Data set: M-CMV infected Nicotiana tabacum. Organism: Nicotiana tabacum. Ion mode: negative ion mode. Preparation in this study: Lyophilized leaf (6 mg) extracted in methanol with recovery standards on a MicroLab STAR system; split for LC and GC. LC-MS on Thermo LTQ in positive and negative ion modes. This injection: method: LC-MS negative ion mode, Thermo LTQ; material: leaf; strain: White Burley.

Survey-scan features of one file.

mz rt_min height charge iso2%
504.4 4.30 5.5e2 - -
498.3 4.31 1.4e3 - -
451.4 4.31 1.4e3 - -
348.4 4.31 1.3e3 - -
388.4 4.31 6.5e2 - -
589.4 4.31 6.3e2 - -
324.3 4.32 4.0e3 - -
559.5 4.32 1.5e3 - -
280.5 4.32 1.3e3 - -
203.2 4.32 1.2e3 - -
551.3 4.32 9.5e2 - -
715.1 4.33 1.9e3 1 -
487.3 4.33 9.2e2 - -
560.6 4.33 9.2e2 - -
525.2 4.33 6.2e2 - -
488.4 4.33 5.4e2 - -
657.2 4.33 5.0e2 - -
313.2 4.33 3.7e3 - -
517.3 4.33 2.1e3 1 -
314.3 4.33 1.4e3 - -
643.4 4.33 1.4e3 - -
629.5 4.33 7.3e2 - -
266.8 4.33 7.1e2 - -
568.3 4.33 6.7e2 - -
483.3 4.33 6.4e2 - -
471.0 4.34 5.2e3 1 -
373.2 4.34 4.8e3 1 -
127.0 4.34 2.9e3 - -
513.4 4.34 2.8e3 1 26
383.1 4.34 1.7e3 - -
96.3 4.34 1.3e3 - -
660.5 4.34 1.3e3 - -
470.5 4.34 9.8e2 - -
662.5 4.34 8.7e2 - -
569.2 4.34 8.2e2 1 -
387.2 4.34 7.8e2 - -
224.2 4.34 5.9e2 - -
469.4 4.34 5.7e2 - -
194.1 4.34 5.7e2 - -
599.4 4.34 5.6e2 - -
396.4 4.34 5.6e2 - -
373.4 4.35 2.8e3 1 -
577.4 4.35 1.2e3 1 -
512.6 4.35 7.1e2 - -
554.5 4.35 6.4e2 - -
337.4 4.36 1.6e3 - -
236.2 4.36 1.6e3 - -
445.3 4.36 1.2e3 - -
271.2 4.36 1.0e3 - -
86.2 4.36 8.4e2 - -
272.3 4.36 7.4e2 - -
421.3 4.36 7.4e2 - -
686.7 4.36 6.1e2 - -
835.4 4.37 1.8e3 - -
714.5 4.37 6.9e2 - -
192.2 4.37 5.8e2 - -
673.6 4.37 5.8e2 - -
371.2 4.37 3.0e3 - -
252.5 4.37 6.7e2 - -
761.5 4.38 8.0e2 - -
142.1 4.38 7.4e2 - -
817.4 4.38 5.9e2 - -
529.3 4.38 5.2e2 - -
642.7 4.38 5.1e2 - -
412.4 4.39 1.6e3 - -
579.5 4.39 1.3e3 1 -
731.3 4.39 7.3e2 - -
832.3 4.39 6.9e2 - -
667.5 4.39 5.7e2 - -
706.9 4.39 5.5e2 - -
367.3 4.40 4.0e3 - -
435.1 4.40 1.7e3 - -
703.5 4.40 1.4e3 1 -
725.5 4.40 1.3e3 - -
358.4 4.40 7.9e2 - -
448.5 4.40 7.7e2 - -
698.3 4.40 7.3e2 - -
523.4 4.40 6.5e2 - -
846.7 4.40 5.8e2 - -
656.6 4.40 5.8e2 - -
365.2 4.41 3.6e3 1 -
409.4 4.41 2.1e3 - -
341.3 4.41 1.5e3 - -
392.2 4.41 1.1e3 - -
521.5 4.41 1.0e3 - -
434.6 4.41 8.2e2 - -
672.6 4.41 8.0e2 - -
809.6 4.41 7.5e2 - -
739.3 4.41 6.3e2 - -
701.6 4.41 5.5e2 - -
401.3 4.42 2.6e3 - -
376.2 4.42 1.9e3 - -
736.4 4.42 7.1e2 - -
426.3 4.42 6.7e2 - -
535.3 4.42 6.2e2 - -
591.3 4.42 6.2e2 - -
841.5 4.42 5.7e2 - -
522.8 4.42 5.5e2 - -
825.4 4.42 4.1e3 1 26
847.3 4.42 2.2e3 1 -
425.3 4.42 1.4e3 - -
869.4 4.42 1.2e3 1 -
454.5 4.42 8.1e2 - -
416.5 4.42 5.8e2 - -
306.4 4.42 5.4e2 - -
390.3 4.43 3.6e3 1 -
160.3 4.43 2.0e3 - -
458.4 4.43 1.1e3 - -
418.6 4.43 9.5e2 - -
264.5 4.43 8.6e2 - -
517.5 4.43 7.6e2 - -
424.5 4.43 6.1e2 - -
491.2 4.43 6.1e2 - -
485.3 4.43 5.7e2 - -
438.1 4.43 5.4e2 - -
799.4 4.43 5.2e2 - -
564.4 4.43 5.2e2 - -
639.3 4.43 5.2e2 - -
335.2 4.44 5.1e3 1 -
569.1 4.44 3.2e3 1 -
715.2 4.44 2.7e3 1 -
465.2 4.44 1.4e3 - -
525.1 4.44 1.1e3 - -
508.4 4.44 1.1e3 - -
825.0 4.44 9.4e2 - -
206.4 4.44 8.1e2 - -
454.3 4.44 6.7e2 - -
511.2 4.44 6.7e2 - -
555.3 4.44 5.1e2 - -
568.7 4.45 3.4e3 1 -
362.3 4.45 2.9e3 - -
476.2 4.45 2.3e3 - -
510.2 4.45 1.1e3 - -
446.3 4.45 9.7e2 - -
387.0 4.45 8.2e2 - -
509.2 4.45 8.1e2 - -
961.2 4.45 8.1e2 1 -
506.9 4.45 7.3e2 - -
553.3 4.45 6.4e2 - -
428.8 4.45 5.1e2 - -
531.4 4.46 3.4e3 1 25
404.7 4.46 1.1e3 - -
394.4 4.46 1.0e3 - -
443.6 4.46 9.4e2 - -
437.1 4.46 7.0e2 - -
685.7 4.46 6.4e2 - -
828.2 4.46 6.3e2 1 -
763.3 4.46 5.7e2 - -
368.3 4.47 2.2e3 - -
725.4 4.47 8.6e2 - -
503.3 4.47 6.8e2 - -
337.3 4.47 3.2e3 - -
478.2 4.47 1.9e3 - -
585.3 4.47 9.4e2 1 -
388.8 4.47 7.9e2 - -
587.2 4.47 6.0e2 - -
342.4 4.47 5.6e2 - -
589.4 4.47 5.4e2 - -
307.2 4.48 1.9e3 1 -
573.6 4.48 1.9e3 - -
287.2 4.48 1.3e3 - -
493.3 4.48 9.6e2 - -
477.3 4.48 8.1e2 - -
603.4 4.48 7.9e2 - -
321.0 4.48 7.7e2 - -
645.4 4.48 6.8e2 - -
480.2 4.48 6.7e2 - -
476.6 4.48 5.8e2 - -
248.2 4.48 5.1e2 - -
305.2 4.49 1.3e3 - -
574.5 4.49 1.3e3 1 -
382.7 4.49 8.5e2 - -
886.5 4.49 7.4e2 - -
494.5 4.49 6.7e2 - -
294.2 4.49 5.9e2 - -
250.4 4.50 2.0e3 - -
313.2 4.50 1.3e3 - -
230.1 4.50 8.9e2 - -
492.4 4.50 7.8e2 - -
708.4 4.50 6.6e2 - -
455.3 4.50 6.0e2 - -
406.4 4.50 5.1e2 - -
469.4 4.51 1.3e3 - -
699.0 4.51 7.0e2 - -
428.3 4.51 6.3e2 - -
497.3 4.51 5.9e2 - -
567.2 4.51 5.8e2 - -
614.7 4.51 5.7e2 - -
653.3 4.51 5.6e2 - -
657.2 4.51 5.5e2 - -
496.3 4.51 5.1e2 - -
252.1 4.51 2.0e3 - -
417.2 4.51 9.7e2 - -
861.3 4.51 8.3e2 - -
470.5 4.51 6.7e2 - -
291.2 4.51 6.4e2 - -
673.5 4.51 5.9e2 - -
466.5 4.51 5.2e2 - -
409.3 4.52 1.3e3 - -
310.4 4.52 1.3e3 - -
621.3 4.52 1.1e3 - -
622.7 4.52 7.2e2 - -
482.6 4.52 5.5e2 - -
612.8 4.52 5.2e2 - -
474.1 4.53 3.0e3 - -
90.2 4.53 2.5e3 - -
252.4 4.53 1.0e3 - -
476.2 4.53 1.0e3 - -
405.2 4.53 9.3e2 - -
264.2 4.53 8.4e2 - -
502.3 4.53 5.4e2 - -
111.3 4.54 3.6e3 - -
473.1 4.54 3.1e3 - -
320.3 4.54 2.6e3 - -
343.3 4.54 2.2e3 - -
403.2 4.54 1.6e3 - -
373.3 4.54 1.6e3 - -
551.3 4.54 1.2e3 - -
459.5 4.54 7.6e2 - -
451.3 4.54 7.0e2 - -
538.4 4.54 6.9e2 - -
374.3 4.54 6.7e2 - -
460.4 4.54 6.5e2 - -
491.3 4.54 5.6e2 - -
504.9 4.54 5.6e2 - -
588.4 4.54 5.4e2 - -
579.2 4.54 5.3e2 - -
224.2 4.54 5.3e2 - -
272.4 4.54 5.2e2 - -
263.2 4.55 1.0e3 - -
738.6 4.55 9.6e2 - -
86.3 4.55 9.5e2 - -
389.3 4.55 5.6e2 - -
323.4 4.56 4.0e3 - -
377.3 4.56 1.5e3 - -
411.1 4.56 1.3e3 - -
472.3 4.56 1.2e3 - -
771.4 4.56 1.1e3 - -
354.3 4.56 1.1e3 - -
432.3 4.56 9.9e2 - -
661.2 4.56 8.9e2 - -
519.4 4.56 7.8e2 - -
520.4 4.56 6.6e2 - -
678.1 4.56 6.6e2 - -
481.3 4.56 6.6e2 - -
698.5 4.56 6.0e2 - -
726.5 4.56 5.8e2 - -
673.2 4.56 5.1e2 - -
544.3 4.56 5.1e2 - -
433.1 4.56 4.9e3 1 20
523.1 4.56 2.9e3 1 24
324.6 4.56 2.3e3 - -
482.9 4.56 1.1e3 - -
679.0 4.56 9.2e2 1 -
468.9 4.56 8.1e2 - -
410.5 4.56 7.6e2 - -
644.7 4.56 6.5e2 - -
547.1 4.56 5.6e2 - -
701.3 4.56 5.5e2 - -
656.3 4.56 5.5e2 - -
614.9 4.56 5.2e2 - -
534.4 4.56 5.2e2 - -
713.2 4.56 5.1e2 - -
440.3 4.57 1.3e3 1 -
498.5 4.57 7.9e2 - -
518.3 4.57 7.9e2 - -
462.4 4.57 7.5e2 - -
617.1 4.57 6.4e2 - -
416.2 4.57 6.3e2 - -
540.4 4.57 6.1e2 - -
669.5 4.57 6.1e2 - -
616.0 4.57 5.7e2 - -
745.3 4.57 5.6e2 - -
443.3 4.57 5.3e2 - -
384.4 4.57 5.2e2 - -
523.8 4.57 5.1e2 - -
509.3 4.58 6.7e2 - -
723.3 4.58 6.0e2 - -
385.2 4.59 1.6e3 - -
439.8 4.59 1.4e3 - -
442.2 4.59 7.2e2 - -
425.0 4.59 6.9e2 - -
427.3 4.59 6.1e2 - -
448.4 4.59 5.9e2 - -
238.3 4.59 5.6e2 - -
422.4 4.59 5.5e2 - -
578.1 4.59 5.3e2 - -
341.3 4.60 3.6e3 1 -
315.2 4.60 2.2e3 - -
307.3 4.60 2.1e3 - -
383.3 4.60 1.7e3 - -
552.4 4.60 7.4e2 - -
619.3 4.60 6.5e2 - -
390.7 4.60 6.3e2 - -
459.2 4.60 5.5e2 - -
454.2 4.60 7.9e2 - -
598.5 4.60 6.4e2 - -
667.3 4.60 5.4e2 - -
308.5 4.61 1.4e3 - -
264.7 4.61 1.3e3 - -
539.4 4.61 1.2e3 - -
725.4 4.61 5.2e2 - -
236.4 4.61 5.2e2 - -
153.1 4.62 1.9e3 - -
395.2 4.62 1.4e3 - -
278.6 4.62 1.2e3 - -
525.5 4.62 9.7e2 - -
280.4 4.62 8.9e2 - -
661.4 4.62 8.6e2 - -
344.3 4.62 7.8e2 - -
376.3 4.62 7.5e2 - -
664.4 4.62 7.3e2 - -
690.8 4.62 6.4e2 1 -
410.3 4.62 6.0e2 - -
686.8 4.62 5.8e2 - -
432.5 4.62 5.4e2 - -
803.3 4.62 5.0e2 - -
583.2 4.63 3.2e3 1 -
579.4 4.63 2.8e3 1 -
578.5 4.63 9.1e2 - -
643.4 4.63 8.8e2 - -
478.4 4.63 6.5e2 - -
606.4 4.63 5.8e2 - -
197.1 4.64 1.4e3 - -
585.3 4.64 1.0e3 - -
289.2 4.64 9.7e2 - -
646.4 4.64 7.6e2 - -
644.4 4.64 6.7e2 - -
469.4 4.64 5.4e2 - -
527.4 4.64 5.2e2 - -
545.2 4.65 7.0e2 - -
589.1 4.65 5.8e2 - -
706.5 4.65 5.4e2 - -
323.3 4.65 2.7e3 - -
537.2 4.65 9.7e2 - -
316.2 4.65 6.7e2 - -
446.3 4.65 6.6e2 - -
647.5 4.65 6.2e2 1 -
714.2 4.65 6.1e2 - -
386.3 4.65 5.9e2 - -
228.9 4.66 2.8e3 - -
211.1 4.66 1.9e3 - -
277.2 4.66 1.3e3 - -
562.4 4.66 8.0e2 - -
247.1 4.66 7.3e2 - -
416.5 4.66 7.0e2 - -
485.3 4.66 6.5e2 - -
640.7 4.66 6.4e2 - -
574.3 4.66 6.0e2 - -
820.4 4.66 5.7e2 - -
490.4 4.66 5.6e2 - -
174.2 4.67 2.8e3 - -
641.5 4.67 1.0e3 - -
472.9 4.67 6.1e2 - -
408.3 4.67 5.3e2 - -
367.2 4.68 3.6e3 - -
369.3 4.68 1.7e3 - -
412.2 4.68 9.8e2 - -
747.4 4.68 8.0e2 - -
391.3 4.68 7.8e2 - -
484.4 4.68 7.0e2 - -
414.3 4.68 6.1e2 - -
575.2 4.68 5.3e2 - -
601.4 4.68 5.2e2 - -
329.3 4.69 5.0e3 - -
217.2 4.69 4.4e3 1 -
699.1 4.69 4.1e3 1 20
555.4 4.69 3.1e3 1 -
335.3 4.69 2.9e3 - -
563.3 4.69 8.8e2 - -
517.2 4.69 7.1e2 - -
522.5 4.69 6.8e2 - -
684.4 4.69 6.1e2 - -
386.7 4.69 5.8e2 - -
426.5 4.69 5.3e2 - -
577.4 4.69 5.2e2 - -
209.1 4.70 5.1e3 1 -
509.1 4.70 3.0e3 - -
239.1 4.70 1.9e3 - -
512.3 4.70 1.6e3 - -
390.3 4.70 6.4e2 - -
240.2 4.70 6.3e2 - -
597.6 4.70 5.6e2 - -
532.3 4.70 5.3e2 - -
464.3 4.70 5.0e2 - -
510.1 4.70 4.5e3 1 -
370.3 4.70 2.5e3 - -
507.4 4.70 1.4e3 - -
272.5 4.70 1.2e3 - -
453.3 4.70 1.1e3 - -
378.4 4.70 9.1e2 - -
683.5 4.70 6.1e2 - -
258.3 4.70 5.6e2 - -
375.2 4.71 2.4e3 1 -
321.3 4.71 1.7e3 - -
565.2 4.71 1.5e3 1 -
615.7 4.71 5.2e2 - -
395.3 4.72 4.5e3 - -
251.0 4.72 2.0e3 - -
697.0 4.72 1.0e3 - -
